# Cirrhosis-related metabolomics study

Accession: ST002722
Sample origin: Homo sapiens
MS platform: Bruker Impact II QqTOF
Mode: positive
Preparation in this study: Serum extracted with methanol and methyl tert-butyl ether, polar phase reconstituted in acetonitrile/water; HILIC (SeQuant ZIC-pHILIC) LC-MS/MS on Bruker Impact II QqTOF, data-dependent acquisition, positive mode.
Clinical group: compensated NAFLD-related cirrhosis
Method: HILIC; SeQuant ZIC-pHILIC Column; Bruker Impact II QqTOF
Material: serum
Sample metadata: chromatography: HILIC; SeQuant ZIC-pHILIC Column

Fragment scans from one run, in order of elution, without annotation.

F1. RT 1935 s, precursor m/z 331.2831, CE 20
| m/z | rel. int. |
|---|---|
| 91.055 | 100 |

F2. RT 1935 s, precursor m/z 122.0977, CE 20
| m/z | rel. int. |
|---|---|
| 122.097 | 100 |

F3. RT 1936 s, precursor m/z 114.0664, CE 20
| m/z | rel. int. |
|---|---|
| 114.066 | 100 |
| 70.066 | 68 |

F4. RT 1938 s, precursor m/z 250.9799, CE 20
| m/z | rel. int. |
|---|---|
| 223.977 | 100 |
| 241.988 | 78 |
| 196.965 | 49 |

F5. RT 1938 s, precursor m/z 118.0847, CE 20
| m/z | rel. int. |
|---|---|
| 72.082 | 100 |

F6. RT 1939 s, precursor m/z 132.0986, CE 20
| m/z | rel. int. |
|---|---|
| 86.098 | 100 |
| 89.071 | 38 |

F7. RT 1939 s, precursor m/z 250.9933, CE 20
| m/z | rel. int. |
|---|---|
| 223.977 | 100 |
| 241.988 | 81 |
| 196.965 | 65 |

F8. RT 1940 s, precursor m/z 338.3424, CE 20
| m/z | rel. int. |
|---|---|
| 338.344 | 100 |
| 90.056 | 58 |

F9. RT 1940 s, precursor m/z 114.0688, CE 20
| m/z | rel. int. |
|---|---|
| 70.066 | 100 |
| 114.067 | 80 |

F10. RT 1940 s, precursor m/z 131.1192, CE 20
| m/z | rel. int. |
|---|---|
| 86.098 | 100 |
| 131.117 | 38 |

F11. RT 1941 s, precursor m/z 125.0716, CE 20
| m/z | rel. int. |
|---|---|
| 125.071 | 100 |

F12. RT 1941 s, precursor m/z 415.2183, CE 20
| m/z | rel. int. |
|---|---|
| 119.086 | 100 |

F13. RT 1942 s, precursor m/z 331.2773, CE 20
| m/z | rel. int. |
|---|---|
| 91.055 | 100 |
| 149.022 | 54 |

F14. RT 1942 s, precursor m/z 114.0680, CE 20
| m/z | rel. int. |
|---|---|
| 70.066 | 100 |

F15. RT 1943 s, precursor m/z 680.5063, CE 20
| m/z | rel. int. |
|---|---|
| 663.457 | 100 |
| 664.462 | 56 |
| 607.398 | 24 |
| 665.462 | 17 |
| 608.395 | 12 |

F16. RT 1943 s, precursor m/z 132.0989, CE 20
| m/z | rel. int. |
|---|---|
| 86.097 | 100 |

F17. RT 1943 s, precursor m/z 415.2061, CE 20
| m/z | rel. int. |
|---|---|
| 119.086 | 100 |

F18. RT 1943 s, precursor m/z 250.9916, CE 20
| m/z | rel. int. |
|---|---|
| 241.988 | 100 |
| 223.976 | 89 |
| 250.989 | 53 |
| 196.965 | 52 |

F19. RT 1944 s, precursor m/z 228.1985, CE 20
| m/z | rel. int. |
|---|---|
| 95.087 | 100 |
| 109.101 | 70 |
| 81.070 | 61 |

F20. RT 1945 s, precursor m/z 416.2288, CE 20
| m/z | rel. int. |
|---|---|
| 119.086 | 100 |

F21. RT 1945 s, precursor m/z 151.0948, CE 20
| m/z | rel. int. |
|---|---|
| 150.091 | 100 |

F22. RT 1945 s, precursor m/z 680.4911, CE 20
| m/z | rel. int. |
|---|---|
| 663.456 | 100 |
| 664.464 | 45 |
| 607.398 | 17 |
| 665.464 | 11 |
| 608.396 | 10 |

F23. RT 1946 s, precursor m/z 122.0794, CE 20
| m/z | rel. int. |
|---|---|
| 122.096 | 100 |

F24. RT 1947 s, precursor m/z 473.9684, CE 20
| m/z | rel. int. |
|---|---|
| 473.954 | 100 |

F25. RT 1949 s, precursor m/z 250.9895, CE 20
| m/z | rel. int. |
|---|---|
| 223.976 | 100 |
| 241.986 | 73 |
| 196.966 | 50 |
| 250.988 | 44 |

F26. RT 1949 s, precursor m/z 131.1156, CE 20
| m/z | rel. int. |
|---|---|
| 86.097 | 100 |
| 131.117 | 29 |

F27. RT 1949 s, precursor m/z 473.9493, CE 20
| m/z | rel. int. |
|---|---|
| 464.962 | 100 |

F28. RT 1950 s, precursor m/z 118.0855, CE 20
| m/z | rel. int. |
|---|---|
| 72.082 | 100 |

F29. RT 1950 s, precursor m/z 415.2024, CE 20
| m/z | rel. int. |
|---|---|
| 119.085 | 100 |

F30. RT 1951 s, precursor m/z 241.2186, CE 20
| m/z | rel. int. |
|---|---|
| 160.096 | 100 |

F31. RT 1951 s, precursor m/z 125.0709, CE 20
| m/z | rel. int. |
|---|---|
| 125.071 | 100 |

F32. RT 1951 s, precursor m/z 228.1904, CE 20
| m/z | rel. int. |
|---|---|
| 95.086 | 100 |
| 81.071 | 79 |
| 109.102 | 64 |

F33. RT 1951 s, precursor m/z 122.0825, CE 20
| m/z | rel. int. |
|---|---|
| 122.096 | 100 |

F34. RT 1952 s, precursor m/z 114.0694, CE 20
| m/z | rel. int. |
|---|---|
| 114.067 | 100 |
| 70.066 | 60 |

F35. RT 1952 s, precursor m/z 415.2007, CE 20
| m/z | rel. int. |
|---|---|
| 119.085 | 100 |

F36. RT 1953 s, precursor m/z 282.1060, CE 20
| m/z | rel. int. |
|---|---|
| 73.028 | 100 |
| 282.102 | 63 |

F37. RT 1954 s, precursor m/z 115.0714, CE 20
| m/z | rel. int. |
|---|---|
| 72.082 | 100 |
| 70.066 | 57 |

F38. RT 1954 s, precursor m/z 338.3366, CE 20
| m/z | rel. int. |
|---|---|
| 90.056 | 100 |

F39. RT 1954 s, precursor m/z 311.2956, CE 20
| m/z | rel. int. |
|---|---|
| 91.055 | 100 |
| 149.022 | 24 |

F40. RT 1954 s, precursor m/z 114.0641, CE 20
| m/z | rel. int. |
|---|---|
| 114.066 | 100 |
| 70.066 | 75 |

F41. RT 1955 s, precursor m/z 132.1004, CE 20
| m/z | rel. int. |
|---|---|
| 86.098 | 100 |

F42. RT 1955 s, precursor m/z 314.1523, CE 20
| m/z | rel. int. |
|---|---|
| 91.055 | 100 |

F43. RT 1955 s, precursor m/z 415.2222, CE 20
| m/z | rel. int. |
|---|---|
| 119.086 | 100 |

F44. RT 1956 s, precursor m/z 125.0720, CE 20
| m/z | rel. int. |
|---|---|
| 125.071 | 100 |
| 108.046 | 58 |

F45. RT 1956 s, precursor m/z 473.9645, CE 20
| m/z | rel. int. |
|---|---|
| 473.961 | 100 |
| 464.962 | 49 |

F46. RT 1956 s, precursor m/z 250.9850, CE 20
| m/z | rel. int. |
|---|---|
| 223.977 | 100 |
| 241.988 | 86 |
| 196.964 | 77 |
| 250.989 | 55 |

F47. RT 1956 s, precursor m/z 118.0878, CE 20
| m/z | rel. int. |
|---|---|
| 72.082 | 100 |

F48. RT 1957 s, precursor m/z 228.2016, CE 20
| m/z | rel. int. |
|---|---|
| 95.087 | 100 |

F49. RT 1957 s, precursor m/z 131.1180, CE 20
| m/z | rel. int. |
|---|---|
| 86.098 | 100 |

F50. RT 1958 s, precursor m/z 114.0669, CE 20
| m/z | rel. int. |
|---|---|
| 70.066 | 100 |
| 114.066 | 98 |

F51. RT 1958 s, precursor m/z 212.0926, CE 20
| m/z | rel. int. |
|---|---|
| 212.094 | 100 |

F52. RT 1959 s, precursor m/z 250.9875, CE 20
| m/z | rel. int. |
|---|---|
| 223.976 | 100 |
| 241.988 | 75 |
| 250.989 | 63 |
| 196.965 | 54 |

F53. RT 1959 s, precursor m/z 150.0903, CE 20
| m/z | rel. int. |
|---|---|
| 150.092 | 100 |

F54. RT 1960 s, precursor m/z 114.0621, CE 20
| m/z | rel. int. |
|---|---|
| 70.066 | 100 |

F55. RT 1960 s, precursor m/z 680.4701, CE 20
| m/z | rel. int. |
|---|---|
| 663.456 | 100 |
| 664.459 | 43 |
| 665.460 | 16 |
| 607.394 | 16 |
| 608.393 | 10 |

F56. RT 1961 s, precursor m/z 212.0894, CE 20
| m/z | rel. int. |
|---|---|
| 212.096 | 100 |

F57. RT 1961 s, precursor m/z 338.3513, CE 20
| m/z | rel. int. |
|---|---|
| 90.056 | 100 |

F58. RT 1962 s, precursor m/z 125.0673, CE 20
| m/z | rel. int. |
|---|---|
| 125.071 | 100 |

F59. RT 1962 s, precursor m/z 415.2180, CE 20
| m/z | rel. int. |
|---|---|
| 119.085 | 100 |

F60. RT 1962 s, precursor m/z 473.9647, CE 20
| m/z | rel. int. |
|---|---|
| 473.959 | 100 |
| 464.953 | 76 |
